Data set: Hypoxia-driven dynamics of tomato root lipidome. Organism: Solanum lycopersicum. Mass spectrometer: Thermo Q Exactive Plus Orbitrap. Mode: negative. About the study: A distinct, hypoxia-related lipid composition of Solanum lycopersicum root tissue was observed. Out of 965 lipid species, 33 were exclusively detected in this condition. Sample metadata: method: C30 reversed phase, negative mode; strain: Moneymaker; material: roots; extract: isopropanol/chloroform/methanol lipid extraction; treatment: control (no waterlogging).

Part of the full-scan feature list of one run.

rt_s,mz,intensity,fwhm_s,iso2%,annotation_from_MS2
1549,132.9222,2.7e6,24,-,
1549,100.9322,1.8e6,14,-,
1549,222.8778,1.5e6,6,-,
1549,220.8771,1.0e6,6,-,
1549,219.8782,9.5e5,6,-,
1549,134.8934,9.3e5,14,-,
1549,116.9195,8.9e5,10,-,
1549,216.8791,8.6e5,6,-,
1549,159.9746,8.4e5,101,-,
1549,117.9350,7.4e5,13,-,
1549,221.8784,6.1e5,6,-,
1549,117.9273,6.1e5,21,-,
1549,190.8876,5.5e5,6,-,
1549,218.8775,5.4e5,6,-,
1549,224.8799,5.4e5,6,-,
1553,248.9603,2.0e6,18,-,
1560,239.0596,5.6e5,7,-,
1565,100.9322,9.7e5,11,-,
1576,132.9222,2.4e6,11,-,
1576,100.9322,1.6e6,13,-,
1576,222.8778,1.2e6,8,-,
1576,134.8934,1.0e6,8,-,
1576,220.8771,8.9e5,6,-,
1576,216.8792,8.0e5,6,-,
1576,219.8782,8.0e5,6,-,
1576,116.9195,7.4e5,15,-,
1576,117.9350,6.7e5,26,-,
1576,212.8491,5.3e5,14,-,
1578,239.0595,5.5e5,6,-,
1584,112.9842,3.5e7,37,-,
1586,100.9322,9.7e5,7,-,
1589,248.9603,6.3e6,8,-,
1589,551.1989,6.7e5,10,-,
1590,132.9222,1.6e6,18,-,
1592,239.0595,6.5e5,6,-,
1597,100.9322,1.1e6,11,-,
1605,100.9322,1.1e6,11,-,
1605,239.0595,6.0e5,6,-,
1613,116.9195,5.6e5,10,-,
1615,132.9222,1.7e6,24,-,
1615,134.8934,6.0e5,29,-,
1616,100.9322,1.1e6,21,-,
1616,216.8792,6.7e5,29,-,
1626,239.0595,6.7e5,6,-,
1628,941.7452,8.3e5,8,19,
1633,212.9103,1.3e6,164,-,
1636,239.0595,7.6e5,6,-,
1636,313.0787,5.3e5,6,-,
1644,100.9322,1.0e6,26,-,
1646,132.9222,1.6e6,13,-,
1646,134.8934,5.8e5,26,-,
1649,955.7610,5.6e5,8,-,
1652,239.0595,6.4e5,8,-,
1660,132.9222,1.4e6,13,-,
1660,955.7608,7.2e5,6,29,
1667,132.9222,1.3e6,29,-,
1668,969.7767,7.1e5,7,26,
1680,969.7767,5.5e5,8,-,
1689,971.7921,8.0e5,6,23,
1693,100.9322,1.0e6,23,-,
1704,132.9222,1.4e6,15,-,
1711,132.9222,1.4e6,6,-,
1712,249.9637,7.7e5,118,-,
1715,100.9322,9.4e5,16,-,
1717,197.9625,2.0e6,115,-,
1717,132.9222,1.4e6,15,-,
1717,180.9722,8.7e5,96,-,
1717,195.0244,6.8e5,112,-,
1719,248.9603,1.8e7,120,-,
1719,154.9726,8.0e5,110,-,
1733,100.9322,9.0e5,23,-,
1735,271.0161,1.3e6,126,-,
1743,132.9222,1.3e6,42,-,
1753,113.9875,7.5e5,139,-,
1764,226.9782,3.9e6,621,1,
1770,290.8658,5.3e5,264,-,
1774,113.9875,7.6e5,21,-,
1774,210.8484,6.9e5,131,-,
1783,209.8493,6.7e5,139,-,
1785,206.8502,6.4e5,141,-,
1792,212.8491,1.0e6,131,-,
1793,208.8482,5.3e5,151,-,
1801,299.9192,7.5e5,506,-,
1814,415.2241,9.6e5,274,-,
1816,369.2185,1.1e7,331,-,C22H29N2O3-
1819,132.9222,1.0e6,19,-,
1826,100.9322,7.4e5,26,-,
1827,197.8074,5.8e6,118,-,
1827,201.8015,5.8e5,117,-,
1830,195.8103,4.5e6,118,-,
1832,199.8044,2.8e6,118,-,
1837,132.9223,1.0e6,13,-,
1853,113.9876,7.4e5,65,-,
1872,100.9322,8.2e5,28,-,
1890,339.2331,4.6e6,552,4,
1890,383.2595,1.0e6,573,-,C25H35O3-
1890,275.8243,5.5e5,154,-,
1892,132.9223,1.1e6,84,-,
1892,273.8274,5.8e5,178,-,
1898,113.9876,8.9e5,34,-,
1898,100.9322,8.0e5,65,-,
1907,113.9876,8.4e5,11,-,
1950,113.9876,9.5e5,44,-,
1967,100.9322,7.2e5,71,-,
1984,132.9223,8.9e5,131,-,
1986,113.9876,1.0e6,78,-,
2132,132.9223,8.0e5,34,-,
2182,132.9223,7.7e5,123,-,
2272,437.2060,9.1e5,461,-,
2291,112.9842,4.5e7,697,-,
2299,551.1990,2.0e6,360,-,
2301,231.9314,1.5e6,13,-,
2301,113.9876,1.0e6,271,-,
2303,235.9259,8.3e5,435,-,
2303,233.9304,6.2e5,167,-,
2303,116.9195,5.2e5,39,-,
2304,100.9322,3.0e6,6,-,
2304,180.9723,2.5e6,6,-,
2304,316.9481,9.5e5,6,-,
2304,236.9300,8.2e5,195,-,
2304,234.9293,5.5e5,49,-,
2306,128.9583,1.1e6,8,-,
2307,142.9278,9.2e5,6,-,
2307,117.9178,9.1e5,6,-,
2307,125.9276,7.6e5,5,-,
2309,116.9272,2.7e7,30,3,
2309,100.9322,7.6e6,11,-,
2309,117.9273,3.1e6,30,3,
2309,117.9350,2.3e6,19,-,
2309,274.8959,1.5e6,6,-,
2309,160.9174,1.5e6,16,-,
2309,114.9328,1.4e6,30,-,
2309,228.9055,7.7e5,6,-,
2309,242.9058,7.6e5,6,-,
2309,417.8760,6.6e5,11,12,
2309,159.9779,6.5e5,32,-,
2309,312.8364,6.0e5,6,-,
2311,258.9008,5.8e6,35,-,
2311,200.8583,3.3e6,40,-,
2311,113.9249,1.5e6,21,-,
2311,187.0969,1.3e6,8,-,
2311,219.8783,1.2e6,21,-,
2311,133.9224,1.2e6,16,-,
2311,259.9007,1.2e6,38,-,
2311,336.8558,1.0e6,11,36,
2311,101.9324,8.6e5,41,-,
2311,173.0811,8.2e5,6,-,
2311,201.8585,7.4e5,40,-,
2311,145.0496,7.2e5,91,-,
2311,256.9064,6.4e5,27,-,
2311,333.8561,6.0e5,11,-,
2312,222.8779,1.7e6,19,-,
2312,216.8792,1.1e6,18,-,
2312,220.8771,1.1e6,19,-,
2312,190.8877,7.1e5,18,-,
2312,221.8784,7.0e5,19,-,
2312,224.8799,6.7e5,19,-,
2312,218.8775,6.2e5,19,-,
2312,334.8549,6.2e5,11,-,
2312,130.9278,5.3e5,48,-,
2317,146.9222,7.3e5,19,-,
2322,100.9322,5.9e6,13,-,
2323,116.9196,2.8e6,25,-,
2323,133.9224,9.6e5,64,-,
2325,142.9279,9.5e5,70,-,
2328,117.9178,6.5e5,8,-,
2330,146.9221,7.2e5,6,-,
2335,146.9222,6.1e5,25,-,
2342,116.9198,2.4e6,8,-,
2352,100.9322,4.7e6,6,-,
2355,113.9250,1.2e6,54,-,
2357,117.9350,1.1e6,23,-,
2357,117.9178,6.8e5,44,-,
2366,146.9222,6.1e5,28,-,
2374,117.9350,1.0e6,22,-,
2386,133.9224,8.0e5,9,-,
2395,117.0180,7.5e5,6,-,
2395,173.0811,5.8e5,6,-,
2397,100.9322,4.9e6,16,-,
2397,116.9197,2.4e6,10,-,
2397,146.9222,5.3e5,29,-,
2398,113.9249,1.1e6,15,-,
2398,117.9178,6.8e5,44,-,
2403,100.9322,4.8e6,19,-,
2414,133.9224,8.1e5,57,-,
2416,113.9249,1.0e6,15,-,
2422,100.9322,4.1e6,6,-,
2430,118.9229,7.2e5,122,-,
2430,117.9178,5.6e5,7,-,
2435,113.9249,1.0e6,5,-,
2438,100.9322,4.0e6,16,-,
2441,113.9249,1.0e6,17,-,
2449,116.9197,2.1e6,6,-,
2452,133.9224,7.4e5,7,-,
